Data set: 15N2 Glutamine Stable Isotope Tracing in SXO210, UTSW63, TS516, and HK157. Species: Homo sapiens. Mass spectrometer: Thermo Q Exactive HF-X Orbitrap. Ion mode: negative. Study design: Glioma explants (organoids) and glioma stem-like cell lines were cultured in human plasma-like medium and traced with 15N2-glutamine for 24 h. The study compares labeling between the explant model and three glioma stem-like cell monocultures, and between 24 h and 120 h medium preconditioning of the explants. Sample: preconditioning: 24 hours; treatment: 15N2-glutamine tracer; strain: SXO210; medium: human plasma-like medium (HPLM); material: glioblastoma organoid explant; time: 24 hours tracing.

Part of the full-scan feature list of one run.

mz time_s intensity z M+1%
114.936 210 7.4e6 - -
129.056 210 8.4e5 - -
154.947 211 1.2e6 - -
121.029 213 7.4e6 - -
242.176 213 2.6e6 1 13
171.012 213 1.4e6 1 8
196.065 213 7.4e5 - -
248.080 214 2.1e7 2 23
76.970 214 8.9e6 - -
172.958 214 6.1e6 - -
241.072 214 3.8e6 1 5
249.078 214 1.7e6 2 24
255.088 214 1.6e6 2 33
241.084 214 1.2e6 1 9
94.998 214 8.4e5 - -
131.071 216 8.9e5 - -
171.066 216 7.7e5 - -
96.977 217 1.7e6 - -
241.574 217 1.1e6 2 17
214.145 217 7.5e5 1 10
301.032 217 7.3e5 - -
157.050 217 7.1e5 - -
95.980 218 2.7e6 - -
146.908 218 1.4e6 - -
475.161 218 9.4e5 - -
124.991 218 9.1e5 - -
148.906 218 6.9e5 - -
155.002 219 1.2e7 - -
94.981 223 5.7e7 - -
135.945 223 1.9e7 - -
76.970 223 9.0e6 - -
114.936 223 5.2e6 - -
111.020 223 1.4e6 - -
76.970 225 7.4e6 - -
121.029 226 6.7e6 - -
114.936 229 4.0e6 - -
451.225 230 2.4e6 1 25
258.035 230 9.5e5 2 37
101.061 231 4.4e6 - -
94.981 235 1.9e7 - -
135.945 237 7.6e6 - -
255.233 239 4.2e6 - -
121.030 239 3.1e6 - -
126.017 239 1.2e6 - -
73.030 241 1.5e6 - -
94.981 244 8.9e6 - -
73.029 249 1.6e6 - -
119.035 251 3.9e6 - -
255.233 252 3.3e6 - -
101.061 253 4.1e6 - -
101.061 261 4.0e6 - -
133.992 261 1.1e6 1 3
73.029 263 1.7e6 - -
255.233 269 3.1e6 - -
126.017 270 1.2e6 - -
101.061 273 4.2e6 - -
94.981 274 7.8e6 - -
134.047 274 7.5e5 1 6
94.981 280 6.8e6 - -
121.029 281 2.6e6 - -
114.936 281 2.1e6 - -
94.981 282 7.5e6 - -
119.035 282 5.1e6 - -
87.045 282 1.3e6 - -
121.030 289 2.0e6 - -
110.976 289 8.6e5 - -
116.934 289 6.9e5 - -
137.035 290 1.2e6 1 6
82.954 290 6.8e5 - -
110.976 294 2.0e6 - -
106.041 294 8.6e5 - -
119.035 295 6.2e6 - -
101.061 295 4.2e6 - -
101.061 298 4.0e6 - -
119.035 299 6.5e6 - -
94.981 301 6.4e6 - -
121.029 302 2.5e6 - -
119.035 304 6.3e6 - -
119.035 307 6.6e6 - -
83.025 307 7.0e5 - -
94.981 309 5.8e6 - -
166.054 309 3.4e6 - -
135.031 310 1.7e6 1 5
101.061 313 3.9e6 - -
114.936 317 1.3e6 - -
115.040 317 1.1e6 - -
255.233 318 2.0e6 - -
119.035 320 8.5e6 - -
121.029 321 2.4e6 - -
270.101 321 1.7e6 - -
101.024 323 8.6e5 - -
106.041 324 1.0e6 - -
94.981 326 3.9e6 - -
101.061 327 3.6e6 - -
121.030 328 2.1e6 - -
119.035 330 9.2e6 - -
141.017 330 6.1e6 - -
87.045 331 1.1e6 - -
114.936 331 9.6e5 - -
101.024 332 8.7e5 - -
